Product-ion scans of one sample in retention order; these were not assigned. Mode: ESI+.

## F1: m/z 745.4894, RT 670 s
219.1577; 1000 | 745.4872; 566 | 728.4999; 274 | 687.2433; 157 | 727.5883; 136 | 660.1595; 135 | 672.2416; 110 | 663.3574; 104 | 203.1124; 67 | 661.2029; 50 |
688.4184; 48

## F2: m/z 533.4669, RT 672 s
448.1929; 1000 | 475.2906; 864 | 226.8381; 828 | 525.0060; 814 | 474.4355; 590 | 473.0351; 565 | 515.2814; 345 | 458.2976; 315 | 493.0228; 297 | 144.9390; 279 |
516.2599; 262 | 433.0967; 255 | 476.2164; 245 | 491.1468; 236

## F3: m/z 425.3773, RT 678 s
407.3241; 1000 | 285.2119; 233 | 384.2137; 227 | 339.2549; 179 | 191.2182; 179 | 231.2288; 178 | 217.1341; 173 | 187.0960; 163 | 229.1770; 154 | 177.1827; 153 |
215.2070; 145 | 257.1934; 145 | 383.3356; 141 | 301.2653; 133

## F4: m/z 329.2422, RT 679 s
252.9804; 1000 | 311.2456; 493 | 268.3331; 490 | 251.0404; 362 | 287.2113; 307 | 269.1088; 280 | 312.1809; 277 | 270.2518; 182 | 255.2656; 165 | 310.0676; 165 |
256.2256; 137 | 244.0403; 110 | 143.0914; 105 | 293.2130; 94

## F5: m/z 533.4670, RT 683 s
475.2300; 1000 | 490.2529; 958 | 515.2775; 858 | 448.1471; 750 | 525.1099; 706 | 472.4235; 570 | 473.2799; 323 | 473.9417; 306 | 516.2924; 302 | 488.9407; 261 |
476.1460; 256 | 450.9918; 256 | 357.1857; 246 | 493.6603; 220

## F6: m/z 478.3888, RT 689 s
391.1745; 1000 | 419.1317; 495 | 393.0472; 353 | 460.2426; 335 | 421.0092; 315 | 417.9305; 254 | 420.1003; 230 | 461.2771; 212 | 405.2461; 203 | 397.1576; 182 |
213.1049; 163 | 396.1818; 137 | 411.2748; 132 | 469.9200; 117

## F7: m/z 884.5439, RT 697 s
799.1484; 1000 | 803.2342; 683 | 621.5777; 649 | 802.3277; 488 | 867.6830; 391 | 841.4122; 318 | 741.1855; 310 | 825.2283; 287 | 797.6752; 282 | 810.4391; 278 |
725.0332; 249 | 882.4621; 241 | 866.4599; 233 | 855.4195; 232

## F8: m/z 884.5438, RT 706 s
621.5750; 1000 | 286.9962; 440 | 802.3161; 371 | 854.5515; 313 | 884.5345; 228 | 840.2128; 226 | 867.3793; 225 | 799.6938; 213 | 798.9539; 213 | 853.6208; 196 |
865.9911; 177 | 862.3918; 149 | 739.5334; 147 | 810.6268; 119

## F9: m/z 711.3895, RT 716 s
653.3481; 1000 | 629.2009; 125 | 626.2422; 75 | 652.1027; 45

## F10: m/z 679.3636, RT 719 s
662.4846; 1000 | 661.3784; 350 | 594.5084; 247 | 597.1555; 212 | 611.1906; 195 | 619.1456; 185 | 266.2108; 159 | 503.2355; 142 | 515.8673; 130 | 616.7148; 112 |
593.8388; 109 | 621.2344; 97 | 622.5519; 90 | 521.5112; 87

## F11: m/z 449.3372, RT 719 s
431.3457; 1000 | 390.8246; 520 | 449.3332; 450 | 141.1698; 370 | 363.9654; 345 | 389.0448; 238 | 404.8190; 190 | 364.8126; 180 | 367.0208; 137 | 408.1646; 126 |
291.2878; 119 | 370.1404; 116 | 433.1068; 114 | 290.1530; 102

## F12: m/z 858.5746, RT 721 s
643.3415; 1000 | 773.0316; 318 | 798.3905; 310 | 504.2976; 247 | 801.3428; 179 | 840.3463; 144 | 777.1136; 132 | 770.2661; 131 | 799.3907; 121 | 800.4509; 117 |
802.7451; 112 | 784.4494; 110 | 817.6486; 109 | 841.3716; 107

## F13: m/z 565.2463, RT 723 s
509.2220; 1000 | 335.1838; 183 | 271.2254; 104 | 453.1490; 63 | 279.1301; 62

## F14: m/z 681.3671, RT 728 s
622.4036; 1000 | 621.3237; 711 | 625.4165; 151 | 639.4847; 134 | 596.7468; 81 | 567.4080; 74 | 414.1741; 52 | 599.2730; 47 | 554.7921; 42

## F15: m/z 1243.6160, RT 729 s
622.3236; 1000 | 623.3316; 672 | 621.3268; 630 | 566.3925; 40

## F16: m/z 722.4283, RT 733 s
705.4200; 1000 | 659.4135; 326 | 621.4823; 174 | 704.3933; 167 | 184.0551; 119 | 605.7451; 97 | 641.0098; 90 | 661.4219; 86 | 638.3218; 83 | 677.2132; 80 |
533.2596; 77 | 662.3388; 75 | 485.8101; 74 | 273.2841; 73

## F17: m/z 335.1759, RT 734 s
279.1404; 1000 | 243.2445; 542 | 271.2449; 303 | 223.1174; 206 | 281.1065; 148 | 335.1743; 109 | 277.1663; 103 | 215.2184; 53

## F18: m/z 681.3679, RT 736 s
622.3935; 1000 | 621.1841; 309 | 623.2313; 267 | 639.3820; 207 | 599.2339; 199 | 673.9570; 195 | 501.6094; 168 | 672.9595; 161 | 672.1176; 153 | 456.0911; 94 |
655.5472; 87 | 600.0441; 85 | 519.4182; 74 | 347.2442; 71

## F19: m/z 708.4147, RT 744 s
691.3658; 1000 | 621.3615; 980 | 627.2170; 700 | 623.1216; 615 | 650.3793; 547 | 626.0756; 515 | 690.2604; 503 | 624.2180; 438 | 469.2549; 316 | 665.5828; 250 |
648.1837; 230 | 649.0217; 228 | 184.0416; 205 | 595.9516; 185

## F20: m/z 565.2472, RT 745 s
509.2039; 1000 | 335.1596; 186 | 271.2803; 114 | 547.5864; 70 | 215.0865; 66 | 279.1763; 58 | 241.2720; 43 | 453.1902; 43 | 504.8206; 42

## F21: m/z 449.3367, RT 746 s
431.3459; 1000 | 366.9177; 484 | 389.0663; 426 | 391.0858; 352 | 432.4367; 304 | 407.0758; 254 | 364.1842; 239 | 291.0740; 204 | 309.2220; 158 | 284.9950; 146 |
142.1149; 141 | 405.0062; 119 | 423.0022; 110 | 85.0954; 104

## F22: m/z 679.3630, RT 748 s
621.3186; 1000 | 662.4230; 661 | 661.4861; 595 | 597.1714; 421 | 636.3496; 311 | 613.1893; 223 | 660.5411; 190 | 593.9443; 189 | 539.4218; 175 | 627.0380; 144 |
622.0807; 110 | 576.0910; 109 | 594.9929; 109 | 322.7019; 105

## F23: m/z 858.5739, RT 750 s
720.5690; 1000 | 504.2193; 175 | 503.1856; 166 | 771.5493; 138 | 772.9526; 111 | 673.7232; 96 | 800.5284; 71 | 798.7565; 69 | 828.6583; 62 | 777.2812; 61 |
840.4323; 57 | 755.1697; 48 | 797.8235; 48 | 838.8996; 46

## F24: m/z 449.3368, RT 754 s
431.2704; 1000 | 389.1983; 518 | 364.0936; 365 | 391.1487; 320 | 390.0063; 314 | 413.3003; 287 | 290.2741; 284 | 408.2277; 256 | 291.2308; 244 | 407.4263; 235 |
414.2541; 232 | 128.9484; 230 | 364.9338; 183 | 362.9906; 183

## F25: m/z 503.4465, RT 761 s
486.3907; 1000 | 485.5132; 393 | 421.1312; 325 | 419.0960; 256 | 494.8915; 239 | 447.2115; 238 | 443.1780; 202 | 418.0557; 196 | 422.0612; 191 | 458.9772; 180 |
192.1785; 161 | 463.1871; 158 | 445.2727; 146 | 327.2725; 141

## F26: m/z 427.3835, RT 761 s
409.3223; 1000 | 408.3495; 440 | 286.1977; 161 | 230.1048; 158 | 232.1623; 157 | 218.1686; 137 | 258.1720; 135 | 231.1253; 131 | 217.1075; 126 | 233.1685; 104 |
357.2517; 103 | 216.1254; 102 | 287.1713; 97 | 191.1029; 94

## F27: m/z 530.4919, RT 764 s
445.1459; 1000 | 473.1114; 662 | 513.5107; 576 | 471.2033; 383 | 448.0051; 286 | 448.9611; 253 | 470.2289; 252 | 494.6805; 233 | 425.4636; 211 | 372.2566; 197 |
512.4523; 193 | 446.0302; 189 | 467.1627; 156 | 446.8206; 139

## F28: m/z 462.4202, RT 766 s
445.2640; 1000 | 444.4595; 911 | 427.2513; 329 | 403.1217; 310 | 380.9268; 302 | 379.9054; 265 | 404.2337; 245 | 402.1564; 208 | 128.8826; 203 | 344.9680; 200 |
178.9067; 172 | 419.0053; 148 | 405.0562; 141 | 338.2507; 125

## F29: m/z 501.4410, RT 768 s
483.7355; 1000 | 443.8969; 722 | 386.0152; 718 | 297.1459; 575 | 417.2930; 483 | 441.1021; 471 | 331.7071; 454 | 247.2518; 452 | 153.0597; 422 | 251.2740; 399 |
344.0998; 367 | 451.1217; 340 | 398.9328; 332 | 484.4610; 324

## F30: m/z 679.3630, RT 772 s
662.4979; 1000 | 594.2194; 327 | 597.1975; 320 | 661.5173; 284 | 621.1278; 274 | 595.1724; 236 | 512.3987; 199 | 635.3229; 183 | 619.0657; 120 | 536.5216; 89 |
560.5000; 74 | 447.2405; 72 | 518.2759; 67 | 221.1864; 60

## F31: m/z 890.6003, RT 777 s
509.2029; 1000 | 487.2202; 653 | 527.2143; 538 | 505.2299; 485 | 510.2063; 399 | 528.2203; 228 | 506.2321; 184 | 176.9922; 177 | 488.2173; 146 | 611.0109; 88 |
413.9791; 88 | 637.5383; 88 | 271.2994; 86 | 241.8896; 85

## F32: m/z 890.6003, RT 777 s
509.1485; 1000 | 510.1528; 632 | 487.1771; 533 | 488.1501; 380 | 511.1802; 152 | 872.0295; 83 | 808.5695; 74 | 872.7061; 68 | 832.4852; 54 | 873.5779; 54 |
489.2227; 53 | 505.1834; 52 | 527.1486; 49 | 805.3406; 47

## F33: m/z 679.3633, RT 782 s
184.0732; 1000 | 185.0761; 124 | 128.9530; 115 | 133.0862; 81 | 391.4022; 58 | 463.0850; 51 | 396.4066; 51 | 396.1870; 50 | 325.9323; 50 | 120.0510; 49 |
239.1605; 49 | 108.1150; 48 | 637.5673; 46 | 655.2320; 46

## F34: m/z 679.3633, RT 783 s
662.4215; 1000 | 679.3535; 899 | 184.0023; 509 | 620.9900; 285 | 661.5854; 207 | 594.1129; 203 | 597.1982; 196 | 619.0143; 172 | 660.6922; 119 | 561.4396; 110 |
598.0926; 95 | 595.1344; 90 | 623.3235; 71 | 427.1784; 69

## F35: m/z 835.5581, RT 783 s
219.1743; 1000 | 308.1240; 611 | 364.1864; 480 | 336.1915; 258 | 163.1117; 78 | 252.0618; 74

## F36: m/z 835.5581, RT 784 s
526.2255; 1000 | 582.4291; 969 | 364.1569; 923 | 688.2479; 877 | 744.3417; 366 | 219.2070; 357 | 581.7304; 240 | 308.1195; 223 | 800.2451; 100 | 580.6500; 94 |
686.7079; 90 | 524.9861; 80 | 470.2880; 57 | 579.4594; 55

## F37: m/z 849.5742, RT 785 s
219.1742; 1000 | 308.1237; 522 | 364.1867; 248 | 336.1914; 198 | 252.0616; 67 | 184.0728; 47

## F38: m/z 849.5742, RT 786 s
582.2723; 1000 | 364.0302; 667 | 470.1393; 351 | 581.5882; 307 | 219.1277; 274 | 526.2722; 181 | 308.0486; 169 | 744.4349; 151 | 800.2404; 127 | 688.3999; 124 |
832.3322; 104 | 580.1262; 71 | 743.6269; 59 | 614.3209; 45

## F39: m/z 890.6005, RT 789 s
505.2509; 1000 | 512.2815; 805 | 507.3202; 744 | 509.2776; 600 | 510.2741; 582 | 873.5435; 550 | 511.2709; 491 | 487.2097; 485 | 485.2917; 457 | 486.1607; 303 |
488.3147; 283 | 266.0937; 275 | 830.7418; 268 | 872.7144; 203

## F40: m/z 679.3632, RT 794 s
184.0732; 1000 | 128.9535; 146 | 185.0774; 143 | 133.0858; 129 | 334.2049; 81 | 358.1436; 77 | 488.2464; 70 | 552.6116; 69 | 581.4720; 68 | 183.0487; 68 |
401.2290; 66 | 178.9272; 65 | 209.8299; 63 | 93.0846; 62

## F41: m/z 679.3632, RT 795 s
662.4923; 1000 | 184.1432; 275 | 595.0433; 259 | 597.1957; 218 | 661.1882; 199 | 636.1095; 135 | 621.3882; 131 | 594.1926; 130 | 635.1441; 110 | 185.2321; 108 |
561.2052; 97 | 564.3752; 88 | 300.8927; 80 | 503.3456; 79

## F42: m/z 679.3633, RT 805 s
662.4863; 1000 | 661.4277; 266 | 621.1582; 203 | 597.2142; 172 | 594.2397; 151 | 184.0940; 149 | 635.4919; 148 | 594.8446; 136 | 291.3174; 112 | 342.2712; 97 |
622.0147; 93 | 563.6676; 87 | 670.8499; 83 | 634.6326; 79

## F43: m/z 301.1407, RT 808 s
283.1488; 1000 | 255.2571; 882 | 284.2883; 791 | 227.1241; 477 | 242.1228; 391 | 201.1384; 360 | 241.2561; 336 | 245.0996; 330 | 218.9615; 275 | 257.1140; 243 |
258.1559; 219 | 173.1797; 214 | 243.1347; 211 | 259.1409; 205

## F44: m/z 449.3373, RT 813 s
431.2968; 1000 | 389.2054; 474 | 363.9509; 421 | 432.3461; 331 | 364.9817; 282 | 391.1538; 253 | 390.3190; 232 | 366.9771; 210 | 142.1442; 190 | 141.1082; 170 |
291.2428; 165 | 290.2207; 159 | 309.2418; 156 | 285.0809; 149

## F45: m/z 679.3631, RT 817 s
662.5142; 1000 | 661.3939; 387 | 621.2263; 257 | 594.1746; 253 | 597.2898; 246 | 184.1050; 197 | 670.2115; 153 | 636.2434; 141 | 620.0446; 133 | 619.3228; 104 |
373.9099; 101 | 587.5227; 97 | 549.3044; 88 | 603.8514; 86

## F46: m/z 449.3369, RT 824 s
431.2578; 1000 | 367.0667; 337 | 142.1651; 318 | 438.3178; 315 | 391.2864; 285 | 291.1367; 277 | 433.2987; 204 | 365.2283; 189 | 363.9013; 155 | 386.0040; 145 |
393.3180; 131 | 430.3556; 125 | 129.0238; 123 | 194.9225; 119

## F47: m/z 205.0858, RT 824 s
164.9201; 1000 | 205.0878; 794 | 178.9612; 631 | 128.9554; 425 | 198.9359; 261 | 121.9174; 245 | 128.1444; 240 | 159.8812; 234

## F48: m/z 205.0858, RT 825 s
149.0178; 1000 | 147.0030; 134 | 163.0474; 130 | 135.1480; 105 | 121.1202; 72 | 145.1570; 67

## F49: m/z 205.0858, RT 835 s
164.9201; 1000 | 135.1171; 458 | 178.9599; 312 | 149.1333; 300 | 167.8495; 272 | 203.0182; 198

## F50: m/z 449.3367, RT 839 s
431.2392; 1000 | 391.1678; 317 | 432.9639; 317 | 366.9404; 247 | 432.0368; 243 | 438.3065; 199 | 393.2224; 190 | 389.0504; 174 | 128.9876; 173 | 365.0165; 166 |
141.1609; 146 | 413.3277; 130 | 309.1935; 127 | 291.1926; 115

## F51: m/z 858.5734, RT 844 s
673.6483; 1000 | 798.7287; 374 | 840.4130; 213 | 773.4635; 199 | 799.6320; 199 | 784.5998; 181 | 814.9114; 165 | 774.2554; 151 | 802.4790; 147 | 828.0951; 126 |
569.8428; 120 | 776.2185; 117 | 800.4727; 114 | 652.5596; 103

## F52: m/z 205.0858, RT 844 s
164.9208; 1000 | 162.1261; 376 | 178.9600; 357 | 122.8739; 228 | 165.9857; 210

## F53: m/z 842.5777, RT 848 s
824.5080; 1000 | 486.9246; 705 | 688.5668; 495 | 786.7106; 495 | 758.1377; 485 | 657.6566; 377 | 832.5473; 368 | 722.2358; 366 | 783.8204; 273 | 759.1636; 266 |
822.6194; 258 | 697.5687; 256 | 836.2056; 203 | 463.1711; 194

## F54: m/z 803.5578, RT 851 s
219.1975; 1000 | 220.1817; 776 | 786.5256; 425 | 221.1713; 187 | 785.8702; 126 | 730.5112; 86 | 203.1381; 56 | 784.8416; 50 | 204.1706; 46 | 729.6654; 44

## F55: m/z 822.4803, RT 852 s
766.4244; 1000 | 604.3030; 569 | 548.2970; 96 | 386.1803; 59 | 763.4941; 49

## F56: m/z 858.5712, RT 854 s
640.3619; 1000 | 673.6017; 820 | 422.0947; 640 | 822.4139; 558 | 841.4996; 444 | 776.2336; 416 | 771.5227; 336 | 773.3672; 333 | 840.4113; 305 | 778.4606; 261 |
620.2678; 214 | 800.5383; 207 | 219.1019; 203 | 798.5560; 201

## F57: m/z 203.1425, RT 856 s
161.1293; 1000 | 185.1331; 958 | 175.2012; 690 | 143.0910; 663 | 188.0847; 295 | 159.1329; 251 | 147.1479; 218 | 132.8613; 206 | 119.0448; 199 | 145.1383; 190 |
157.1855; 166 | 186.1830; 108 | 123.0145; 106 | 174.1372; 92

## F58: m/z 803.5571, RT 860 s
219.1261; 1000 | 220.1105; 720 | 786.3909; 473 | 221.1003; 195 | 730.3545; 116 | 785.3484; 70 | 203.1651; 69 | 204.0999; 50 | 729.2986; 40

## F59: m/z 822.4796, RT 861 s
604.2719; 1000 | 766.3684; 715 | 386.0985; 159 | 548.3067; 79 | 804.6201; 44

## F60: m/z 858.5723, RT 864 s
673.5391; 1000 | 773.3967; 281 | 840.6915; 182 | 598.5724; 172 | 798.6238; 138 | 604.3965; 102 | 771.6035; 99 | 774.1884; 97 | 776.6441; 89 | 799.6592; 83 |
640.3630; 81 | 822.7087; 80 | 800.5336; 76 | 827.4734; 75

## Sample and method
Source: Homo sapiens
Mass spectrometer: LTQ Orbitrap Velos
Study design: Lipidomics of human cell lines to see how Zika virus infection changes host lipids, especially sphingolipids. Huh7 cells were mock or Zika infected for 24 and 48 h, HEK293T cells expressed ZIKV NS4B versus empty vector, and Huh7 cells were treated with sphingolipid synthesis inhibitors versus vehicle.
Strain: Huh7 cell line
Treatment: mock infection
Material: cultured cells (lipid extract)
Method: positive ion mode lipidomics, LC-MS/MS
Time: 24 h post infection
Project: A global lipid map defines a network essential for Zika virus replication
Keywords: lipidomics, Zika virus
Repository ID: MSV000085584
